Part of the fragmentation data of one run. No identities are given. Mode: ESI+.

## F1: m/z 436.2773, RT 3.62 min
above 25% of base peak | 408.2979 299.2009 377.2331 394.2825 281.2006 412.2962 337.2267 393.2251 257.1917 339.2101 213.1714 227.1199 365.1735 420.2947

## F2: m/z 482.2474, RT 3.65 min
above 25% of base peak | 456.2871 468.2918 458.2966
5-25% | 298.2024 269.1305 365.2248 407.2226 227.1190 355.2065 297.1999 367.2033 304.1162 215.0842 366.2222

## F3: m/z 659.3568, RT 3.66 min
above 25% of base peak | 349.1664 267.0898 251.0940 269.1046 331.1606 367.1795 347.1825 333.2016 237.0804 285.1026 332.1566
5-25% | 287.1168 368.1765 255.0894

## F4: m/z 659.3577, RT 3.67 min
above 25% of base peak | 251.0952 349.1689 333.1994 285.1008 267.0888 269.1057 331.1652 347.1829 249.0767
5-25% | 313.1486 367.1755 237.0773 252.0984 348.1918

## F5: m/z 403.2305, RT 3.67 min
above 25% of base peak | 341.2071 342.2134 349.1658 401.2283 367.1738 215.1035 245.1661 95.0531 252.0978 147.1154 369.2004 224.0562 228.0387 115.0402

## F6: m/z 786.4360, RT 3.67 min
above 25% of base peak | 333.2039 476.2523 477.2537
5-25% | 334.2077 478.2588 402.2522 432.2598 335.2207 403.2509
below 5% | 417.2187 448.2576 407.2367 449.2589 458.2437

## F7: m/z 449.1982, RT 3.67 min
above 25% of base peak | 447.2350 447.2682 261.0582 432.2678 434.2860 310.2127 406.6778 354.2137 371.1527 265.1805 376.2853 408.2365 409.7336 251.1262

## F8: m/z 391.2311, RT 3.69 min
above 25% of base peak | 275.2007 293.2071 251.1001 349.1902 249.0876 257.1945 269.1128 195.1362 333.2030 389.1939 335.1496 357.2052 368.1784 348.0707

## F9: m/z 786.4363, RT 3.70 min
above 25% of base peak | 333.2034 476.2509 334.2046
5-25% | 477.2545 478.2675 402.2475 335.2133 432.2602 391.2429 458.2345 459.2611 448.2657 373.2298 479.2681

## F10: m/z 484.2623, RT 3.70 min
above 25% of base peak | 456.2831 457.2872
5-25% | 468.2894 455.2524 353.2642 464.2509 470.2950 267.1524 325.1907 458.2963 373.2127 466.2657 304.0944 227.1173

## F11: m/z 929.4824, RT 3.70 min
above 25% of base peak | 476.2842 477.2874 478.2663
5-25% | 432.2676 449.2159 458.2402 339.1962 356.1930 479.2698 319.1721 454.2592 448.2536 449.2703 470.2947

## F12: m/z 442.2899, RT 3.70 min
above 25% of base peak | 394.2856 395.2870 404.2708 405.2701 376.2737 422.2774
5-25% | 377.2750 199.1209 292.1905 423.2847 335.2457 440.2827 412.2903 195.0681

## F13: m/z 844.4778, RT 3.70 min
above 25% of base peak | 391.2453 392.2473
5-25% | 393.2562 476.2538 476.2829 479.2707 389.2313 349.2031
below 5% | 477.2507 387.2066 478.2666 389.2759 491.2581 477.2880

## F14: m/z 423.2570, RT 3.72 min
above 25% of base peak | 421.2535 349.1646 347.1865 404.2815 301.1400 211.1331 339.2025 376.2751 55.9882 121.0705 285.1057 209.1127 251.1664 397.2972

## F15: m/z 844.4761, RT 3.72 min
above 25% of base peak | 391.2454 393.2599 476.2869 392.2489
5-25% | 478.2646 477.2886 477.2580 479.2664 389.2338 349.1985
below 5% | 377.2355 394.2626 417.2096 554.2518

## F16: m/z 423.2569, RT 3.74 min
above 25% of base peak | 367.1820 349.1698 251.0958 381.2237 421.2485 355.1814 231.1485 267.0891 377.2866 349.2151 366.1212 176.0415 405.2907 171.1410

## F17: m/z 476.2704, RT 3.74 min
above 25% of base peak | 164.1049 340.2163 474.2597 474.2884 247.1833 473.2522 369.2562 473.3115 148.0706 355.2478 167.1474 313.2417 349.1675 387.2585

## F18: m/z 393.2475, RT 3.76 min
above 25% of base peak | 391.2457
5-25% | 367.1762 315.1923 275.1977 349.1710 251.0909 267.0974 357.2055 181.0873 358.2057 368.1882
below 5% | 179.1550 181.1396 331.1602

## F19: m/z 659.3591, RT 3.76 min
above 25% of base peak | 349.1704 251.0953 269.1051 267.0907 285.0995 237.0791 255.0895 367.1779 331.1576
5-25% | 333.2024 249.0788 287.1164 332.1600 268.0906

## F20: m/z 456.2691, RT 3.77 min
above 25% of base peak | 426.3118 327.2430 191.1176 427.3156 411.2649
5-25% | 328.2440 454.3055 339.2037 438.2745 351.2441 321.1953 408.3007 429.2922 367.2743

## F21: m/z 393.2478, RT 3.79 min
above 25% of base peak | 391.2462
5-25% | 367.1777 357.2056
below 5% | 349.1702 351.2115

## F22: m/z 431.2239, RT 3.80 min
above 25% of base peak | 333.2021 428.2465 356.1873 390.2480 429.2239 315.2343 334.2044 350.1703 355.1814 349.1655 389.7369 243.0142 190.1355 191.1082

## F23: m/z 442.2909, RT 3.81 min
above 25% of base peak | 394.2845 404.2685 395.2881 376.2724 422.2839 405.2702
5-25% | 440.2863 396.2863 412.2954 345.0788 367.1797 336.2493 430.7584 266.1400

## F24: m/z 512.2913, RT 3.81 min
above 25% of base peak | 360.2218 213.1519 367.1880 237.0849 349.1656 385.1844 275.2038 269.1073 330.1862 331.1561 403.2167 270.1179 510.3128 223.1272

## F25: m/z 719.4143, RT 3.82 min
above 25% of base peak | 251.0947 349.1702 407.2381 393.2601 367.1776 269.1088 285.0995 237.0790 255.0892 331.1599
5-25% | 267.0910 368.1792 345.2384 409.1677

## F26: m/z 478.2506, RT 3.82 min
above 25% of base peak | 164.1064 346.2000 318.2065 459.2846 476.2804
5-25% | 347.2040 165.1105 362.1933 319.2083 460.2927 464.2406 190.0841 348.2066 162.0879

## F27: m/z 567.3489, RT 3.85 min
above 25% of base peak | 413.2424 412.7417 483.2679 412.2001 495.3069 105.0702 340.1791 341.1828 394.2042 379.2329 410.7685 484.2804 305.2059 480.3424

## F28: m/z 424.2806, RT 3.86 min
above 25% of base peak | 424.2780 367.1779 355.1824 349.1640
5-25% | 267.0902 381.2234 211.1268 212.0380 249.0764 183.0408 273.1401 138.0670 421.2210 346.2725

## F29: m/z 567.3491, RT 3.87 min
above 25% of base peak | 495.3122 287.1287 413.7473 251.1001 412.7358 424.2697 416.2081 390.2543 411.2090 168.1005 383.7408 431.7544 435.7582 277.1377

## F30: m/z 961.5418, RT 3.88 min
above 25% of base peak | 492.2839
5-25% | 493.2870 498.2926 460.2566 474.2721 494.2889 377.2079
below 5% | 376.2000 475.2764 490.2634 461.2589 378.2110 393.2025 339.1538

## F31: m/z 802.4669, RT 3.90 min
above 25% of base peak | 492.2831 493.2849
5-25% | 333.2025 437.1916 377.2054 494.2890 474.2756 393.2618 378.2078
below 5% | 460.2559 409.1933 475.2765 490.2716 433.2506

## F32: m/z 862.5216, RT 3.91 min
above 25% of base peak | 492.2831 493.2853
5-25% | 393.2613 460.2557 494.2881 474.2712
below 5% | 475.2748 391.2440 376.1988 379.2418 394.2640 461.2613 377.2044 489.2791

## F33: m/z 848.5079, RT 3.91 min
above 25% of base peak | 492.2831 379.2458 493.2868
5-25% | 380.2466 474.2704 377.2055 460.2575 494.2885
below 5% | 461.2600 376.1996 378.2104 478.2665 480.2675 420.2247

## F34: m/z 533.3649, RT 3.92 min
above 25% of base peak | 449.2886 504.2861 251.0927 461.3314 487.3514 367.1716 531.3287 322.2175 356.6701 400.1858 402.1469 449.0223 505.3919 527.3553

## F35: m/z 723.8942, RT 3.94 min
above 25% of base peak | 489.2755 489.7778 492.2827 470.2979 508.2476
5-25% | 490.2790 490.2309 424.2941 471.3090 494.2903 526.2528 452.2907 490.7771 454.3044

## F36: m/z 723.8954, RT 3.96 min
above 25% of base peak | 489.2749 492.2819 489.7752 493.2851 470.2969
5-25% | 452.2872 490.2797 480.2686 460.2501 508.2444 480.7674 453.2924 490.7773 379.2396

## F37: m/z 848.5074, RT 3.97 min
above 25% of base peak | 492.2827 493.2865 379.2448
5-25% | 380.2466 494.2890 474.2723 460.2552
below 5% | 475.2779 381.2512 461.2578 376.1954 362.1846 391.1942

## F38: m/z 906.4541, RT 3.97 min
above 25% of base peak | 437.1925 492.2846 493.2858 438.1939
5-25% | 433.2563 489.2732 489.7798 470.3062 460.2522 394.2799 508.2557 440.2834 407.2546 438.3036

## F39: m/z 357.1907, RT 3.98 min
above 25% of base peak | 355.1845 299.2037 279.1881 297.1819 267.2031 181.1501 288.1175 332.8874 93.0727 247.7527 319.6559 354.2389
5-25% | 110.1016 181.1019

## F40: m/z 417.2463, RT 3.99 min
above 25% of base peak | 119.0852 415.2448 373.1964 107.0842 120.0870 279.0868 213.1302 386.2598 315.1778 108.0253 360.6786 319.1793 366.7187 184.0788

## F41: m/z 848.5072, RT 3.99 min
above 25% of base peak | 492.2829 379.2455 493.2853
5-25% | 380.2465 494.2875 377.2240
below 5% | 474.2719 381.2489 379.1880 475.2817 460.2513

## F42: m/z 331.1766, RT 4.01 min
above 25% of base peak | 251.1609 294.1335 157.0562 223.1513 262.1072 329.1693 145.1067 167.1008 219.1147 220.1086 313.2423 217.0897 309.1267 157.1024

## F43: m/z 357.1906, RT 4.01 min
above 25% of base peak | 355.1867 297.1799 277.2128 281.1909 279.1569 286.1347 163.1219 219.1206 177.1440 341.2065 95.0880 346.6687 114.0539 157.0562

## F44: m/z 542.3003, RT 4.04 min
above 25% of base peak | 344.1945 223.1264
5-25% | 222.1208 346.2055 345.1989 411.2398 407.2673 508.2412 206.1302 504.2579 199.0349 109.1014 492.2357 507.4967

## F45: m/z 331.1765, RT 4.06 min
above 25% of base peak | 329.1653 153.1428 119.0859 295.2284 203.1092 251.0918 195.1405 164.0662 195.0543 278.2134 127.1111 223.1721 108.9706 214.0888

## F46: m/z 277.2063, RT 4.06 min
above 25% of base peak | 275.1611 275.2011 133.0982 193.1218 159.1174 112.8711 190.8112 219.0853 177.1652 263.1361 264.1410 173.0675 111.0412 275.1270

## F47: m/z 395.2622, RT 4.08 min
above 25% of base peak | 393.2612
5-25% | 392.2412 369.1948 347.1501 367.1755 361.2312
below 5% | 277.2204 393.1749 165.1344 289.1441 291.1948 301.1402 260.0653 351.1798

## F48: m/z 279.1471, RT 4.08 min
above 25% of base peak | 277.2123 164.0611 106.0754 262.2329 261.2123 132.0449 219.0352 170.0231 185.0971 235.1524 134.9721 231.1111 277.1409 121.0638

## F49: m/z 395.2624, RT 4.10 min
above 25% of base peak | 393.2606
5-25% | 392.2517
below 5% | 361.2356 320.1575 351.1870 352.7009 277.1804 329.0855 207.0695 262.1489 375.2007 218.8289 254.1712 353.1628

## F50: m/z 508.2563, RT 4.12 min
above 25% of base peak | 506.2951 365.2523 484.3174 351.1814 427.1843 395.1953 369.1959 255.1583 211.0652 458.7396 109.1014 320.1184 407.3355 311.1241

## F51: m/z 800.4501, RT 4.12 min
above 25% of base peak | 492.2820 493.2863
5-25% | 331.1872 333.2016 494.2904 332.1874 474.2736 335.2164
below 5% | 417.2531 433.2495 393.2647 407.2325 475.2798 491.2840

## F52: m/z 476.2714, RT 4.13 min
above 25% of base peak | 474.2712 164.1053 233.1058 247.0982 473.2793 413.1802 250.1451 390.1924 445.3540 312.0620 379.1971 417.7437 217.1013 392.2393

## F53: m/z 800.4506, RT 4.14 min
above 25% of base peak | 492.2819 335.2178 493.2872
5-25% | 333.2026 494.2844 331.1889 433.2539 474.2761 332.1885 417.2641 460.2483 395.2800 449.2896 490.2628

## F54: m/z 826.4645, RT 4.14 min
above 25% of base peak | 492.2832 357.2042
5-25% | 493.2864 358.2046 470.3011 417.2623 475.2650 355.1958 494.2900 393.2599 405.2415 380.2441 474.2680 379.2423

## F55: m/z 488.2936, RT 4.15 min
above 25% of base peak | 329.2590 470.3020 486.2943 468.2837 458.3006 330.2618 440.2905
5-25% | 311.2110 341.2565 471.3042 373.2116 357.2511 469.2901 434.2816

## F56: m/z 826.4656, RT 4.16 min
above 25% of base peak | 492.2825 493.2824
5-25% | 357.2002 358.2036 391.2436 509.2689 470.3008 494.2879 434.2524 471.3021 360.2133 369.1920 488.2565 474.2740

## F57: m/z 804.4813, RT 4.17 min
above 25% of base peak | 492.2829 493.2845
5-25% | 335.2171 494.2903 433.2542 336.2227 474.2694 333.2044 802.4871 475.2824
below 5% | 391.2207 417.2608 448.2843 437.1851

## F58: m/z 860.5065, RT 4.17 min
above 25% of base peak | 492.2825 391.2447 493.2838
5-25% | 395.2765 393.2600 392.2493 396.2825 394.2636 536.3114 494.3009 407.2376
below 5% | 508.2724 474.2680 525.1955

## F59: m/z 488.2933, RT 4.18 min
above 25% of base peak | 329.2587 470.2995 341.2579
5-25% | 330.2617 471.3064 458.3005 311.2123 357.2549 468.2904 440.2889 486.2966 383.2702 434.2761 391.1980

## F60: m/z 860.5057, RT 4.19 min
above 25% of base peak | 492.2830 393.2609 391.2434 493.2841
5-25% | 392.2462 395.2797 474.2751 413.2294 489.2735 408.1504 494.2940 387.2189 446.2647 394.2674

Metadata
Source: Cyanobacteria
Acquired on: maXis
Preparation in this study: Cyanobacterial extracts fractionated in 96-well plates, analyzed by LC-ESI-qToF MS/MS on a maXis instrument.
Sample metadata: method: LC-ESI-qToF MS/MS, maXis
Study: Cyanobacteria
Accession: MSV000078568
